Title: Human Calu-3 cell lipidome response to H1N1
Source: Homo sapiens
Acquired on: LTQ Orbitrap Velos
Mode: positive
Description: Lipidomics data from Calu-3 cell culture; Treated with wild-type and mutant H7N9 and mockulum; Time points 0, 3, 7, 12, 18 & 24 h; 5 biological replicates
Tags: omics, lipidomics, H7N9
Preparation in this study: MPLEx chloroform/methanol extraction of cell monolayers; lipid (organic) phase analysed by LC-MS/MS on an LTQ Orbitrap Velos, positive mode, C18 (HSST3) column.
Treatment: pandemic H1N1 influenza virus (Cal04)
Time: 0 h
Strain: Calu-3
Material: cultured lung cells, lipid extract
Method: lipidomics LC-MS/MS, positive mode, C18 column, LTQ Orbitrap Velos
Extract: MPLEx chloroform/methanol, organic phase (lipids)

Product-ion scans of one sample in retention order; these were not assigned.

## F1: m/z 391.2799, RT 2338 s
TRACE (0-5%)	331.2898 333.2649
MINOR (5-25%)	166.9844 261.1518 373.3419
MAJOR (25-60%)	113.0808
DOMINANT (60-100%)	148.9697 279.1100

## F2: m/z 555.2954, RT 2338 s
TRACE (0-5%)	555.2942
MINOR (5-25%)	387.1099
MAJOR (25-60%)	499.2333
DOMINANT (60-100%)	443.1715

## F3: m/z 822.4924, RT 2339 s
MINOR (5-25%)	184.0707 219.1713
MAJOR (25-60%)	386.1632 604.3270
DOMINANT (60-100%)	822.4910

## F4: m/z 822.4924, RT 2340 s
TRACE (0-5%)	604.9869 763.6815 804.5922
MAJOR (25-60%)	386.1457
DOMINANT (60-100%)	604.3306

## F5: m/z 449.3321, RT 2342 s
TRACE (0-5%)	157.0614
MINOR (5-25%)	164.1345 184.1747 276.3299 337.1013 348.7821 361.2422 364.0432 373.1150 389.0851 390.7990 404.8301 405.9933 407.4402 413.0923 414.3640 417.2545 430.8166 432.5147 439.8530
DOMINANT (60-100%)	393.1942 431.4457

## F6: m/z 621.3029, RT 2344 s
TRACE (0-5%)	147.1151 159.0784 193.0386 213.1609 241.1915 243.1711 244.9940 295.1052 297.1214 321.0247 377.0868 397.0558 565.2398
MINOR (5-25%)	215.1401 223.0489 271.2021 279.1109 335.1730 453.1171
MAJOR (25-60%)	433.1487 509.1783
DOMINANT (60-100%)	621.3021

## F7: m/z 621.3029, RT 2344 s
TRACE (0-5%)	215.0604 279.0369 453.1264
MINOR (5-25%)	241.1649 271.1692 335.1407 433.1620
MAJOR (25-60%)	509.1786 621.3099
DOMINANT (60-100%)	565.2667

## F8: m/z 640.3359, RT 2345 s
MINOR (5-25%)	245.9872 283.3279 310.2653 320.1422 381.2199 452.4703 482.0624 496.2411 521.2833 553.3777 566.1174 577.2120 582.3613 583.3643 596.3414 605.5361 611.2344 613.6103
MAJOR (25-60%)	555.1478 623.6660
DOMINANT (60-100%)	584.3430 622.4536

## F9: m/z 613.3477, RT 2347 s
MINOR (5-25%)	355.3199 441.3682 458.3054 473.3115 497.0937 539.2264 555.4968 557.2183 569.2347 570.3685 580.0559 596.4282 604.2211 611.6229
MAJOR (25-60%)	357.1521 516.8456 552.5268 553.3057 587.1203
DOMINANT (60-100%)	356.1311 358.1817 595.4089

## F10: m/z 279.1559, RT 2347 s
MINOR (5-25%)	95.0845 109.1003 122.0844 123.1154 125.8577 159.0782 215.1396 261.1802 261.2170
DOMINANT (60-100%)	149.0212 223.0487

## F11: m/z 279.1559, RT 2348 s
TRACE (0-5%)	127.1314 140.9822 159.1735 191.1865 203.1258 204.0976 209.1099 210.0580 221.1792 237.1945 261.9145
MINOR (5-25%)	123.0835 183.1163 218.9411 222.1059 223.1387 250.2017 251.1417
MAJOR (25-60%)	149.0336 166.9980
DOMINANT (60-100%)	205.0231 261.2059

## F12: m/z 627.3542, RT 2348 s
TRACE (0-5%)	96.9872 162.9552 193.0970 224.8806 267.8168 281.7431 294.9694 341.2964 380.0521 382.2672
MINOR (5-25%)	91.0530 141.9889 289.9485 348.8685 366.8791 573.1307 588.4150
MAJOR (25-60%)	450.9722
DOMINANT (60-100%)	117.0684

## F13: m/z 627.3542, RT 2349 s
TRACE (0-5%)	297.2364 337.1739 424.2701 427.4029 545.2593 549.3950 584.9981
MINOR (5-25%)	167.0744 221.0754 309.2201 325.2740 343.3582 453.4175 567.3146 569.3571 571.3708 597.3719 609.7177 610.6445
MAJOR (25-60%)	341.4073 429.3089
DOMINANT (60-100%)	505.3544

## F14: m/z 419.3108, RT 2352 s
TRACE (0-5%)	113.1467 141.1377 148.9854 275.7762
MINOR (5-25%)	85.1220 261.0763 289.1568
MAJOR (25-60%)	127.0943 293.1088
DOMINANT (60-100%)	275.0941

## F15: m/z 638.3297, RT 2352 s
TRACE (0-5%)	94.9781 239.1601
MINOR (5-25%)	123.8583 146.1776 173.1522 194.8704 217.2556 245.8941 294.9310 393.0782 509.1573 525.1708 574.7868 581.2250 607.1047
MAJOR (25-60%)	526.1738
DOMINANT (60-100%)	582.2372

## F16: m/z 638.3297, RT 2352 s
TRACE (0-5%)	283.2032 431.2404 432.2869 526.2834 578.3246 583.1876 602.2902 629.6942
MINOR (5-25%)	581.3196 620.4416
DOMINANT (60-100%)	582.2609 621.3872

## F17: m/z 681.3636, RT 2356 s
MINOR (5-25%)	357.1087 449.9200 510.9425 518.9296 543.7761 557.5927 559.6149 583.1168 596.5115 599.2659 605.5894 625.3892 627.2047 638.0480 641.3966 646.0441 651.2342 664.4814
MAJOR (25-60%)	621.3128 623.2772 672.9027
DOMINANT (60-100%)	663.4232

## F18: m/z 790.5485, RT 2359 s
TRACE (0-5%)	185.0757 355.3890 508.6013 533.4745 602.3124 604.7635 607.6017 641.6128 672.3500 704.9192 705.5295 746.6062 780.9178
MINOR (5-25%)	591.3867 644.4963 649.6825 730.5406 747.8353 755.0964 773.6748
MAJOR (25-60%)	731.5529
DOMINANT (60-100%)	605.5813

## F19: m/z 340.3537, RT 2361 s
TRACE (0-5%)	150.1185 164.1808 164.8659 168.1758 169.1745 207.0051 214.1377 285.3577 294.3630 295.9602 310.3705 324.8638
MINOR (5-25%)	199.0512 235.1823 277.2277 279.9776 281.2021 284.2664 304.3021 305.3269
MAJOR (25-60%)	322.2869
DOMINANT (60-100%)	323.3090

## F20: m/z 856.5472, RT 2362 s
MINOR (5-25%)	283.0007 313.9951 572.3130 649.8701 668.5125 673.8099 710.3640 770.7354 771.7283 776.7933 795.5890 796.6000 798.7080 806.6533 809.6447 820.6846 838.5099 839.7573 847.2476 847.8557
MAJOR (25-60%)	183.9876
DOMINANT (60-100%)	769.5927

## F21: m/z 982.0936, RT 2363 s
TRACE (0-5%)	530.2330 660.3977 722.4728 769.7385 773.4545 824.9686 878.9667 909.7018 919.0116
MINOR (5-25%)	355.1304 501.1205 601.0825 842.6874 895.8134 896.7657 897.5524 920.3326 921.6444 946.7021 950.4755 963.6752
DOMINANT (60-100%)	965.0023

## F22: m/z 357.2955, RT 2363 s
TRACE (0-5%)	99.0594 137.1324 176.1486 232.9330 261.1837 265.9378 285.0022 287.1748 296.2858 317.8495
MINOR (5-25%)	209.9109 237.9173 276.8117 286.8073 287.0026
MAJOR (25-60%)	115.0374 267.9633 326.8491
DOMINANT (60-100%)	227.9219 316.8534

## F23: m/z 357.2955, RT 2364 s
TRACE (0-5%)	87.0282 269.0524 273.0727 287.1201 299.1389 311.2643 312.2087 313.0496 315.0865 349.0282
MINOR (5-25%)	133.0022 227.0716 283.1117 340.2450
MAJOR (25-60%)	114.9150 339.2715
DOMINANT (60-100%)	245.1555

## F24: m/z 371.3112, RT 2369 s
TRACE (0-5%)	111.1231 294.9888 362.7037
MINOR (5-25%)	128.9699 147.0122 195.0636 310.9497 329.0321 353.2558 354.0850
MAJOR (25-60%)	241.1052 355.0558
DOMINANT (60-100%)	259.1400

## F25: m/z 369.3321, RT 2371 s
TRACE (0-5%)	97.1000 103.0740 111.1153 123.1152 125.1306 137.1305 149.0428 151.1457 277.2848 295.2964 324.3207
MINOR (5-25%)	95.0843 109.0997 313.3057 327.0733
DOMINANT (60-100%)	369.3315

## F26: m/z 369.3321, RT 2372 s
MINOR (5-25%)	83.0993 95.0809 111.1471 123.1260 137.1094 151.1706 165.0085 177.1235 221.1785 237.0277 257.1900 277.3123 281.1340 309.2664 311.2086 328.1268 333.3672 352.2477
MAJOR (25-60%)	295.2712
DOMINANT (60-100%)	313.2904 326.9823 351.2284

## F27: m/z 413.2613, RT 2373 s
TRACE (0-5%)	339.1031 357.3343
MINOR (5-25%)	129.0237 255.1320 273.2311 287.2538 299.3202 302.1851 313.3156 325.2487 336.3735 352.2748 353.2908 355.1030 367.3334 371.1401 377.2867 381.3741 396.4400
MAJOR (25-60%)	269.1339 301.1483
DOMINANT (60-100%)	395.2558

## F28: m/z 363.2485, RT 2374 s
TRACE (0-5%)	205.1568 233.1887 275.1552 281.0427 302.6985 305.1929 307.2859 321.0530 327.2883 335.2366 363.2435
MINOR (5-25%)	149.0250 195.1429 265.1075 345.2731
DOMINANT (60-100%)	247.0471

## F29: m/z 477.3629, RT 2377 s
MINOR (5-25%)	238.1400 278.3181 306.2667 319.2068 357.2788 367.2864 379.2020 391.9655 401.3152 405.0779 419.0789 421.2038 431.8025 433.1087 441.2297 442.3279 450.0988 461.0348 468.9018
MAJOR (25-60%)	417.4216
DOMINANT (60-100%)	459.4049 460.2650

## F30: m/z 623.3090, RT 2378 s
TRACE (0-5%)	242.2333 243.1460 271.2094 273.1321 279.0872 280.1632 281.1303 433.2075 509.3346 565.5264 605.4838
MINOR (5-25%)	241.1235 272.1810 335.1626 336.1360 337.1885 434.2083 435.2207 510.2383 566.3147
MAJOR (25-60%)	511.1364
DOMINANT (60-100%)	567.2353

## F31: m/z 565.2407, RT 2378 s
MINOR (5-25%)	104.1059 133.0836 159.0782 175.0128 193.0386 213.1613 241.0592 243.1701 269.0446 297.1201 377.0892 397.0536 415.1760
MAJOR (25-60%)	171.1357 215.1397 335.1721 565.2405
DOMINANT (60-100%)	223.0487 271.2019 279.1107 453.1168 509.1776

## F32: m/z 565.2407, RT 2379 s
TRACE (0-5%)	215.1963 241.1076 505.3438 546.5450
MINOR (5-25%)	271.2482 279.0364 335.2115 371.0603 453.1731 547.4465 548.3867
DOMINANT (60-100%)	509.2198

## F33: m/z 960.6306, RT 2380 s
MAJOR (25-60%)	540.5695 575.5314 759.5248 817.2185 840.7108 842.9653 872.6284 873.4532 898.4244 914.6561 925.1357 928.3239 932.0587 944.9292
DOMINANT (60-100%)	798.4537 875.6003 900.6790 903.5167 915.9501 941.9735 942.7319 943.7062

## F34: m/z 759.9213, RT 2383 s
TRACE (0-5%)	282.1097 429.3346 504.2622 547.3875 619.6302 674.8365 700.5811 743.6108
MINOR (5-25%)	185.0474 281.0033 503.2372 505.1608 522.4360 605.6608 741.5699 742.5659
DOMINANT (60-100%)	184.0377

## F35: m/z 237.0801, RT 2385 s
TRACE (0-5%)	152.9872 237.0806
MINOR (5-25%)	134.9769
DOMINANT (60-100%)	116.9666 195.0335

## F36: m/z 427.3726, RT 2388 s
TRACE (0-5%)	123.1152 147.0628 149.8695 164.9184 165.0885 194.9924 210.9881 218.7662 228.9976 269.2045 281.0633 360.9091 377.9922 381.8746
MINOR (5-25%)	263.0527 265.0713 279.0858
MAJOR (25-60%)	101.0585
DOMINANT (60-100%)	111.0426 129.0529

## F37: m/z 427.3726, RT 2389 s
TRACE (0-5%)	110.9691 367.1830 410.2700
MINOR (5-25%)	129.0268 409.1967
MAJOR (25-60%)	287.1571
DOMINANT (60-100%)	269.1071

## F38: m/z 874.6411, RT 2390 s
TRACE (0-5%)	519.3446 618.4750 662.2374 726.4918 727.4629 782.6884 788.5812 800.4080 814.5909 816.5305 828.8225 844.9642 857.5475 866.8967
MINOR (5-25%)	787.6107 789.7688 815.6832 856.7520
DOMINANT (60-100%)	689.7400

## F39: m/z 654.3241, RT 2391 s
TRACE (0-5%)	447.3239 468.3635 520.4988 533.1906 560.5167 624.3897 626.8370 635.3091 638.3190
MINOR (5-25%)	311.3444 448.1885 549.3748 567.5013 569.0443 572.1148 593.9491 596.1808 598.5302 610.4219 636.3627 645.8885
DOMINANT (60-100%)	637.4031

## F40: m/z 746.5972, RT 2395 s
TRACE (0-5%)	547.3983 561.6215 631.5996 686.4690 711.6212
MINOR (5-25%)	605.6301 703.5309 728.5630 729.5818
DOMINANT (60-100%)	184.0029

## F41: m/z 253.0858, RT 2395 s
TRACE (0-5%)	109.0996 123.0786 123.1152 138.9908 150.9708 211.9082 217.1920 227.9219
MINOR (5-25%)	95.0843 126.9353 132.9608 150.9533 193.0003 211.0280 235.1647 235.2001 239.9158
MAJOR (25-60%)	108.9251 116.9665 195.0329 229.9204
DOMINANT (60-100%)	168.9816

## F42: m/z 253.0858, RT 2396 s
TRACE (0-5%)	99.1068 121.1605 125.1414 127.0472 143.1402 155.1045 179.2183 181.1772 209.0212 211.8599
MINOR (5-25%)	169.0662 175.0412 177.0600 197.1453 207.1068 217.1552 236.2055
MAJOR (25-60%)	193.0573
DOMINANT (60-100%)	195.0601 210.9745 235.1369

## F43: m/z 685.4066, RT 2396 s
MINOR (5-25%)	226.0391 239.0918 240.0942 281.0453 285.0060 299.0588 401.9766 429.0814 655.2087 669.1865
MAJOR (25-60%)	149.0433 155.0081 184.0703 225.0397 355.0645 356.0667 430.0854
DOMINANT (60-100%)	221.0810 341.0135 342.0133 359.0239 360.0227

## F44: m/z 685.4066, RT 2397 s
TRACE (0-5%)	339.1817 445.4057 549.6327 601.0049 643.5073
MINOR (5-25%)	341.1169 342.0659 355.1469 356.0562 446.1977 490.7865 553.3228 565.2191 600.0796 610.7847 625.1868 649.2900 652.4963 668.3027
MAJOR (25-60%)	429.0913 667.4998
DOMINANT (60-100%)	430.1760

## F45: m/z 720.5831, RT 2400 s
TRACE (0-5%)	185.0175 341.1741 379.4235 437.3080 463.1377 469.1813 600.2860 602.9684 621.3425 661.4972 662.4095 676.2291 685.5920 701.8672
MINOR (5-25%)	535.5754 579.5222 605.5305 702.7249 703.5488 712.1489
DOMINANT (60-100%)	183.9955

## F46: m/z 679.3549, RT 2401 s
TRACE (0-5%)	267.1119 338.1241 474.4471 505.5525 573.4760 585.4808 620.2065 635.2720 647.4645
MINOR (5-25%)	184.0312 197.1364 491.3277 537.1287 581.5772 604.5173 619.3583 621.4714 631.5234 648.3297 660.4989
MAJOR (25-60%)	662.4998
DOMINANT (60-100%)	661.5092

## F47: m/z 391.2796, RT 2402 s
TRACE (0-5%)	251.0061 331.0650
MINOR (5-25%)	166.9867 261.2031 373.4387
MAJOR (25-60%)	113.1090
DOMINANT (60-100%)	148.9846 279.0998

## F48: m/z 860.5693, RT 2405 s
TRACE (0-5%)	107.0518 152.8048 183.7747 188.0408 338.7550 351.4259 452.1328 625.6558
MINOR (5-25%)	120.9647 124.9970 152.9771 185.0742 207.9944 252.2643 264.2643 773.5120
DOMINANT (60-100%)	184.0706

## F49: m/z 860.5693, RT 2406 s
MINOR (5-25%)	184.0173 209.2099 377.9642 388.0444 401.1160 563.1077 643.3802 653.5818 676.5983 710.2751 719.3911 740.5786 759.6548 762.6576 792.8351 797.3297 816.1509 843.1670
MAJOR (25-60%)	518.7189 675.6390 842.4545
DOMINANT (60-100%)	773.5536

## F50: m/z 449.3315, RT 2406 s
MAJOR (25-60%)	93.8982 100.0768 139.9140 173.9472 226.1886 314.2080 328.8562 342.6762
DOMINANT (60-100%)	111.9205 129.9301 260.9871 304.1764 393.0818

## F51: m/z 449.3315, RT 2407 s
MINOR (5-25%)	275.2327 291.0948 301.2189 344.7767 346.1098 367.0670 373.2599 375.2693 387.4718 389.9252 391.2071 392.3422 405.1946 417.0810 421.2051 433.1693
MAJOR (25-60%)	363.9346 388.9904 414.3047 432.3425
DOMINANT (60-100%)	393.1561 431.3303

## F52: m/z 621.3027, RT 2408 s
TRACE (0-5%)	335.2029 565.9715 591.3701
MINOR (5-25%)	377.1482 509.2543
DOMINANT (60-100%)	565.3081

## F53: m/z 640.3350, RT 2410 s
MINOR (5-25%)	451.5367 555.0693 568.5467 585.4633 598.5572 613.3945
MAJOR (25-60%)	175.0943 209.2670 311.3158 339.1179 433.0786 492.2851 542.2933 562.3111 564.4108 579.3602 595.8634 596.5793 623.4178
DOMINANT (60-100%)	583.4835 584.3622 622.5261

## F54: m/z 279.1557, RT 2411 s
MINOR (5-25%)	109.0999 121.0993 123.1153 135.1145 147.1144 151.1455 261.1602 261.2173
MAJOR (25-60%)	95.0841 201.0432 219.0539
DOMINANT (60-100%)	149.0211 223.0485

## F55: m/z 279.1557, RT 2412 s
TRACE (0-5%)	139.1176 155.1017 193.0991 195.1989 221.0468 223.1169 233.1426 237.2050
MINOR (5-25%)	149.0010 165.1458 167.0650 219.1862 251.2652 262.1434
MAJOR (25-60%)	261.2298
DOMINANT (60-100%)	205.0300

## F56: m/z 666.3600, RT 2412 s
TRACE (0-5%)	147.1167 174.1788 241.0589 271.1245 331.1559 448.6524 514.1399 570.0525 610.9922
MINOR (5-25%)	117.0080 184.0712 215.1394 223.0480 271.2035 279.1115 311.2890 433.1488 453.1166 565.2362 637.1835
MAJOR (25-60%)	509.1768
DOMINANT (60-100%)	621.3007

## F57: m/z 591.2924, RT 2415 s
TRACE (0-5%)	313.3310 453.2307 471.2731 529.4368 532.2015 553.0457 576.2823
MINOR (5-25%)	479.2272 489.3090 507.1673 509.2924 530.3108 531.2617 533.3193 536.3538 547.3118 548.4413 569.4706 572.5027
DOMINANT (60-100%)	535.2979 573.4519 574.4363

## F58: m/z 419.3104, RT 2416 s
TRACE (0-5%)	141.1384 401.2633
MINOR (5-25%)	85.1156 148.9258 261.1434 289.1836 293.1322
MAJOR (25-60%)	127.0514
DOMINANT (60-100%)	275.0473

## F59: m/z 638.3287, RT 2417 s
TRACE (0-5%)	323.3329 387.1481 434.3269 509.5367 519.4217 553.7552 594.7329 607.4539 620.4589
MINOR (5-25%)	283.2404 312.0144 415.2817 439.3040 499.1992 579.2932 581.4545 582.3234 621.4058 623.1893 630.5720
MAJOR (25-60%)	622.5150
DOMINANT (60-100%)	583.2872

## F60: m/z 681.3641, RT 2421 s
MINOR (5-25%)	232.1021 283.1490 323.2848 397.3129 425.0922 475.4513 505.1017 539.1782 567.9270 583.2991 595.7989 622.4837 623.3811 625.5718 627.0542 636.6185 644.0601
MAJOR (25-60%)	645.2675 663.4909 664.3097 672.4028
DOMINANT (60-100%)	621.3762
